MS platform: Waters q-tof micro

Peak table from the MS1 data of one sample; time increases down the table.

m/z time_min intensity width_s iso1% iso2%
579.532 8.25 1.6e3 2 - -
927.825 8.26 2.7e3 2 - -
551.504 8.27 9.6e3 3 39 -
721.513 8.27 2.4e3 2 - -
978.845 8.27 2.3e3 2 60 -
858.781 8.28 5.1e3 2 - -
668.634 8.29 1.0e4 2 46 10
664.458 8.29 3.3e3 12 - -
1020.965 8.29 1.3e3 2 - -
673.592 8.30 7.7e3 2 43 -
161.133 8.30 2.9e3 3 - -
694.650 8.30 2.8e3 2 60 -
998.890 8.30 1.6e3 3 - -
149.133 8.30 1.5e3 3 - -
960.816 8.30 5.3e3 2 - -
338.342 8.30 3.7e3 60 - -
147.118 8.30 1.5e3 3 - -
135.117 8.30 1.5e3 3 - -
175.149 8.30 1.4e3 3 - -
980.867 8.31 7.0e3 6 72 46
969.863 8.31 4.7e3 10 57 25
699.606 8.31 2.9e3 2 48 -
995.861 8.31 1.5e3 2 - -
952.837 8.31 3.7e3 1 - -
243.211 8.31 1.8e3 1 - -
933.792 8.31 1.1e4 5 78 -
910.808 8.31 2.4e3 1 - -
841.747 8.31 1.7e3 1 - -
839.749 8.32 7.9e3 6 - -
909.784 8.32 3.8e3 2 - -
561.526 8.32 2.6e3 4 46 -
875.809 8.32 2.3e3 1 - -
985.828 8.32 2.2e3 2 72 -
1007.882 8.32 1.6e3 6 - -
962.832 8.32 1.5e3 4 - -
919.847 8.32 2.3e3 2 - -
720.666 8.32 2.2e3 4 - -
858.779 8.32 1.3e3 1 - -
922.794 8.32 3.5e3 3 - -
817.767 8.32 1.9e3 3 80 -
945.846 8.32 1.4e3 2 - -
840.753 8.33 5.5e3 3 - -
862.818 8.33 3.5e3 2 - -
995.879 8.33 2.9e3 4 78 -
937.848 8.33 1.5e3 3 69 -
959.808 8.33 7.4e3 5 77 -
860.807 8.33 4.4e3 5 79 59
563.539 8.33 3.1e3 5 40 -
942.839 8.33 2.1e3 3 - -
1006.880 8.33 2.1e3 5 - -
921.792 8.33 4.3e3 4 - -
893.831 8.33 2.9e3 4 - -
983.879 8.33 2.0e3 3 - -
932.854 8.34 3.4e3 3 - -
875.820 8.34 2.6e3 4 - -
326.378 8.34 1.4e3 13 - -
867.767 8.34 1.3e3 2 - -
911.749 8.34 6.8e3 4 - -
975.782 8.34 4.9e3 5 62 -
791.749 8.34 2.4e3 3 46 -
863.811 8.34 1.8e3 4 - -
901.834 8.34 1.6e3 4 - -
895.776 8.35 1.0e4 4 67 -
808.778 8.35 9.4e3 3 61 -
535.512 8.35 6.3e3 3 28 -
836.801 8.35 3.5e3 5 32 -
849.803 8.35 3.4e3 3 - -
910.826 8.35 3.0e3 7 - -
937.766 8.35 2.9e3 4 - -
915.788 8.35 2.3e3 2 - -
901.847 8.35 1.5e3 3 - -
813.733 8.35 9.6e3 3 52 -
829.711 8.35 6.9e3 2 49 21
537.525 8.35 4.3e3 4 28 -
923.759 8.35 2.4e3 2 - -
897.795 8.35 1.5e3 2 - -
912.755 8.36 5.1e3 4 50 15
919.856 8.36 1.9e3 2 - -
888.836 8.36 1.5e3 2 38 -
841.755 8.36 1.3e3 3 - -
942.850 8.36 2.3e3 3 - -
1001.805 8.36 1.9e3 2 - -
938.765 8.36 1.6e3 5 - -
509.494 8.36 2.6e3 2 33 -
810.783 8.36 2.4e3 2 - -
919.838 8.36 1.9e3 2 - -
1066.914 8.36 1.7e3 3 103 36
986.825 8.36 1.6e3 3 - -
886.817 8.36 1.5e3 3 - -
537.529 8.37 4.2e3 2 - -
787.717 8.37 3.5e3 1 52 15
782.758 8.37 2.1e3 2 64 24
889.765 8.37 1.5e3 3 - -
1040.901 8.37 3.0e3 3 66 23
869.760 8.37 9.6e3 5 57 31
885.734 8.37 8.0e3 3 59 26
905.732 8.37 1.3e3 2 51 -
985.819 8.38 2.0e3 4 - -
942.835 8.38 2.3e3 2 - -
884.802 8.38 2.0e3 5 - -
961.832 8.38 1.9e3 2 - -
845.740 8.38 1.4e3 1 - -
840.783 8.38 2.9e3 4 - -
844.748 8.39 3.3e3 2 - -
923.743 8.39 2.6e3 2 84 -
838.789 8.39 9.3e3 6 - -
881.744 8.39 2.9e3 3 - -
938.854 8.39 2.2e3 4 - -
867.802 8.39 1.8e3 1 - -
839.780 8.39 7.1e3 2 - -
907.765 8.39 4.3e3 5 - -
859.718 8.39 3.4e3 5 62 23
943.839 8.39 3.1e3 2 - -
975.772 8.39 2.3e3 2 - -
931.754 8.39 1.8e3 3 67 -
843.743 8.40 4.1e3 6 - -
976.790 8.40 2.0e3 3 - -
923.758 8.41 2.7e3 2 - -
288.921 8.41 1.5e3 8 - -
955.862 8.41 3.2e3 2 - -
865.757 8.41 1.8e3 2 68 -
882.767 8.41 1.3e3 1 - -
934.759 8.41 1.9e3 3 - -
867.782 8.42 3.3e3 2 43 61
915.780 8.42 2.7e3 5 - -
912.834 8.42 6.7e3 6 67 -
862.824 8.42 4.5e3 4 65 -
918.802 8.42 3.4e3 3 - -
883.754 8.42 2.5e3 2 - -
953.858 8.42 1.6e3 3 - -
933.774 8.43 4.8e3 3 66 -
883.763 8.43 3.2e3 2 - -
857.740 8.43 2.4e3 3 - -
916.841 8.43 2.0e3 2 69 -
841.765 8.43 4.1e3 3 51 42
836.809 8.43 7.1e3 2 55 -
917.796 8.43 4.9e3 1 - -
664.469 8.43 2.0e3 3 - -
958.874 8.44 6.1e3 5 - -
891.784 8.44 4.3e3 2 - -
949.774 8.44 1.6e3 1 - -
858.753 8.44 1.3e3 2 - -
971.877 8.44 7.0e3 4 66 28
918.819 8.44 2.0e3 3 72 -
908.751 8.44 1.5e3 2 - -
886.819 8.45 6.5e3 3 59 28
916.829 8.45 2.2e3 2 - -
838.816 8.45 1.7e3 2 - -
977.792 8.45 3.4e3 5 - -
962.831 8.45 2.5e3 6 - -
959.875 8.45 2.5e3 3 - -
982.897 8.45 2.2e3 2 - -
960.906 8.47 2.2e3 3 59 -
960.889 8.47 2.4e3 4 - -
943.828 8.47 1.6e3 2 - -
956.867 8.47 1.1e4 6 71 -
938.855 8.47 2.3e3 2 90 -
984.890 8.48 1.9e3 6 42 -
605.547 8.48 1.8e3 3 40 -
960.816 8.48 1.5e3 3 - -
982.880 8.49 4.7e3 6 81 -
928.792 8.49 1.4e3 1 - -
997.886 8.49 1.3e3 8 - -
577.521 8.50 2.2e3 3 - -
860.802 8.50 2.9e3 2 - -
922.853 8.50 1.8e3 4 - -
988.844 8.50 1.4e3 5 - -
961.829 8.50 3.6e3 6 - -
886.808 8.50 3.0e3 2 - -
977.802 8.50 1.7e3 2 - -
1008.896 8.51 1.9e3 8 60 42
882.837 8.51 3.4e3 3 - -
579.535 8.51 3.1e3 3 44 -
551.506 8.51 2.2e3 2 39 -
876.733 8.51 1.7e3 3 - -
551.498 8.51 1.7e3 2 - -
326.378 8.51 1.6e3 10 - -
936.810 8.52 2.8e3 3 - -
834.792 8.52 1.9e3 2 56 -
722.513 8.53 1.9e3 16 - -
1008.878 8.53 1.6e3 1 - -
977.793 8.53 2.9e3 3 71 38
987.835 8.53 1.4e3 6 - -
708.508 8.54 1.4e3 12 42 -
891.863 8.55 1.6e3 2 - -
944.851 8.55 2.1e3 2 - -
885.762 8.55 3.0e3 3 30 -
838.801 8.55 1.8e3 1 - -
903.848 8.56 5.1e3 3 - -
923.812 8.56 3.2e3 2 - -
889.842 8.56 2.9e3 4 - -
907.856 8.56 1.4e3 2 - -
903.856 8.56 5.0e3 3 - -
589.557 8.56 3.6e3 3 38 30
890.851 8.56 3.2e3 3 57 -
944.866 8.56 2.6e3 3 - -
910.774 8.56 2.2e3 3 - -
939.781 8.56 1.9e3 4 - -
936.795 8.56 1.4e3 2 - -
871.774 8.57 1.5e3 1 45 -
946.885 8.57 1.5e3 3 - -
845.799 8.57 2.7e3 4 66 -
918.851 8.57 7.5e3 4 - -
940.786 8.57 1.3e3 3 56 -
858.745 8.58 9.8e3 3 47 -
923.806 8.58 2.9e3 2 58 -
909.775 8.58 2.7e3 2 - -
897.779 8.58 2.4e3 4 - -
871.785 8.58 1.3e3 1 - -
877.835 8.58 8.6e3 3 - -
864.833 8.58 7.8e3 4 40 -
819.784 8.59 7.5e3 3 54 16
892.838 8.59 9.6e3 3 - -
897.792 8.59 3.3e3 4 - -
722.504 8.59 1.5e3 2 - -
913.763 8.60 2.7e3 4 67 25
945.849 8.60 1.5e3 1 - -
894.836 8.60 2.7e3 1 - -
839.823 8.60 2.5e3 3 31 -
898.794 8.60 2.3e3 4 - -
551.507 8.60 2.0e3 4 30 -
793.766 8.61 5.8e3 2 54 13
897.773 8.61 1.6e3 1 - -
889.854 8.61 1.4e3 1 - -
551.498 8.61 1.3e3 2 45 -
851.818 8.61 5.8e3 2 - -
866.826 8.62 5.0e3 6 - -
919.819 8.62 2.7e3 5 69 26
914.853 8.62 3.1e3 6 68 23
871.775 8.62 2.2e3 3 - -
887.747 8.62 1.6e3 3 - -
888.747 8.62 1.6e3 2 - -
935.785 8.62 1.7e3 6 39 -
907.842 8.62 1.3e3 4 - -
945.832 8.64 1.5e3 3 - -
965.837 8.64 1.8e3 3 - -
999.902 8.64 1.7e3 2 - -
888.839 8.65 3.5e3 2 57 -
909.771 8.65 2.7e3 3 - -
893.794 8.65 2.6e3 3 - -
301.142 8.65 1.5e3 7 - -
961.801 8.65 1.4e3 2 - -
326.382 8.65 1.3e3 2 - -
979.812 8.66 7.0e3 4 62 31
963.837 8.66 6.8e3 5 70 -
912.791 8.66 1.6e3 2 - -
999.909 8.66 2.5e3 2 57 -
1005.822 8.66 2.4e3 4 91 -
1000.904 8.66 2.1e3 2 - -
989.854 8.66 2.1e3 3 71 -
940.858 8.66 1.5e3 4 67 63
990.874 8.66 1.4e3 2 - -
984.898 8.66 4.5e3 6 84 44
935.871 8.67 1.4e3 1 42 -
885.777 8.67 1.3e3 2 - -
973.892 8.67 4.2e3 3 73 -
938.825 8.68 8.1e3 3 34 -
722.511 8.69 1.7e3 6 - -
1010.906 8.69 1.7e3 4 - -
850.818 8.69 1.4e3 4 - -
989.851 8.69 1.7e3 1 81 -
1011.916 8.70 1.8e3 2 - -
935.879 8.70 2.6e3 3 - -
947.877 8.70 6.3e3 3 79 28
909.863 8.72 3.4e3 3 21 -
921.862 8.73 7.4e3 2 56 23
326.378 8.73 1.5e3 13 - -
973.905 8.75 1.4e3 1 - -
722.516 8.75 1.7e3 2 - -
186.222 8.75 1.6e3 7 - -
932.880 8.76 1.4e3 3 - -
946.886 8.76 1.4e3 2 - -
921.844 8.76 1.8e3 5 62 23
895.831 8.76 1.7e3 2 - -
195.123 8.76 1.4e3 15 - -
895.815 8.77 3.2e3 5 52 18
890.854 8.78 2.7e3 5 - -
946.875 8.78 2.1e3 5 - -
912.792 8.78 2.0e3 3 - -
896.818 8.78 2.2e3 3 - -
946.893 8.79 1.7e3 2 - -
937.804 8.79 1.4e3 2 - -
885.772 8.80 1.0e4 3 65 25
591.571 8.80 3.3e3 3 48 -
847.810 8.80 2.1e3 3 61 21
905.862 8.81 4.8e3 2 - -
892.867 8.81 3.5e3 2 - -
920.863 8.81 2.1e3 3 - -
664.454 8.81 1.6e3 2 - -
891.855 8.81 2.4e3 4 - -
370.355 8.81 1.6e3 4 - -
339.346 8.82 1.3e3 4 - -
859.754 8.83 1.0e4 2 64 30
879.849 8.83 4.2e3 2 88 -
369.352 8.83 4.8e3 5 - -
821.800 8.83 3.8e3 2 66 -
537.523 8.83 1.7e3 3 32 -
708.506 8.83 1.4e3 9 - -
1012.940 8.83 2.1e3 2 - -
894.855 8.83 1.7e3 4 74 -
1012.912 8.84 1.8e3 1 - -
895.807 8.84 1.5e3 2 - -
1027.943 8.85 1.4e3 4 91 -
1007.840 8.85 4.6e3 4 76 -
991.868 8.85 5.4e3 3 76 26
1012.927 8.85 3.1e3 2 80 56
664.459 8.86 2.4e3 10 - -
1033.858 8.86 1.9e3 4 68 -
722.510 8.86 1.9e3 7 - -
1091.980 8.86 1.8e3 3 - -
965.853 8.86 8.6e3 3 69 29
988.922 8.86 4.0e3 4 38 -
1017.880 8.86 1.6e3 3 39 -
981.828 8.87 8.9e3 4 64 32
963.922 8.87 1.5e3 3 - -
1001.925 8.87 2.6e3 3 90 28
1090.976 8.88 2.0e3 3 - -
963.905 8.88 1.8e3 2 - -
1111.905 8.88 1.7e3 2 - -
1116.989 8.88 1.4e3 4 92 -
1013.925 8.88 1.8e3 2 - -
288.923 8.89 1.4e3 15 - -
934.882 8.89 1.1e4 4 66 24
939.838 8.89 5.3e3 3 - -
1038.945 8.89 1.4e3 4 - -
301.142 8.90 1.8e3 14 - -
955.813 8.90 6.9e3 3 59 26
940.838 8.91 4.0e3 4 - -
975.908 8.91 2.1e3 7 65 21
195.123 8.92 1.3e3 7 - -
908.866 8.93 8.5e3 3 66 20
929.798 8.93 4.7e3 2 68 28
913.822 8.93 4.6e3 2 68 -
914.819 8.93 2.6e3 2 - -
949.890 8.93 1.5e3 2 77 29
239.148 8.93 1.3e3 7 - -
326.378 8.95 1.4e3 2 - -
974.910 8.95 2.0e3 3 - -
326.382 8.95 1.4e3 2 - -
664.460 9.00 2.0e3 3 - -
892.857 9.00 2.0e3 1 - -
913.801 9.00 2.7e3 2 60 28
892.869 9.00 2.3e3 3 - -
898.826 9.00 1.6e3 4 - -
948.896 9.02 1.6e3 5 - -
888.794 9.02 1.8e3 2 - -
893.872 9.02 1.7e3 4 48 -
907.878 9.02 1.6e3 2 - -
871.807 9.03 5.0e3 2 61 -
593.586 9.03 2.5e3 2 - -
887.780 9.03 3.2e3 2 - -
849.826 9.03 1.4e3 2 - -
866.852 9.03 4.5e3 2 61 -
1035.873 9.03 3.0e3 4 76 38
922.894 9.03 1.7e3 2 - -
923.868 9.03 1.5e3 1 - -
1055.977 9.03 1.4e3 2 - -
195.122 9.04 1.3e3 14 - -
1014.943 9.04 8.2e3 3 69 39
1019.903 9.04 3.6e3 3 62 -
722.512 9.04 1.8e3 10 - -
1139.931 9.04 1.5e3 4 - -
1092.991 9.04 4.6e3 3 87 -
1011.863 9.04 1.9e3 4 - -
664.447 9.04 1.8e3 1 - -
857.808 9.04 1.8e3 2 - -
1149.969 9.04 1.3e3 4 65 -
369.352 9.05 8.5e3 3 34 -
856.790 9.05 2.6e3 1 62 -
1097.948 9.05 2.2e3 3 74 -
1040.957 9.05 2.1e3 4 86 42
1030.956 9.05 1.4e3 4 52 -
752.724 9.05 1.4e3 2 - -
1119.008 9.05 4.6e3 3 84 39
1067.979 9.05 2.3e3 3 44 -
1145.024 9.05 2.0e3 2 106 -
1113.918 9.05 2.0e3 3 73 37
1124.965 9.05 1.7e3 4 38 -
1009.858 9.05 5.9e3 4 75 -
993.882 9.06 7.2e3 3 73 22
1029.952 9.06 2.1e3 4 - -
1140.937 9.06 1.5e3 3 - -
882.807 9.06 4.2e3 3 66 24
1066.977 9.06 3.1e3 3 - -
1071.931 9.06 1.3e3 3 - -
903.737 9.07 2.0e3 3 - -
1003.938 9.08 2.2e3 6 - -
967.867 9.09 7.5e3 3 54 25
1004.941 9.09 1.8e3 2 - -
983.842 9.10 6.2e3 4 77 36
326.379 9.10 1.8e3 9 - -
301.141 9.11 1.8e3 9 - -
1010.877 9.11 1.6e3 2 - -
936.896 9.12 6.4e3 2 66 21
957.826 9.12 3.0e3 2 - -
941.855 9.12 3.4e3 2 - -
941.849 9.13 3.8e3 2 - -
967.849 9.13 1.4e3 2 - -
430.914 9.16 1.3e3 3 - -
977.918 9.17 1.3e3 5 - -
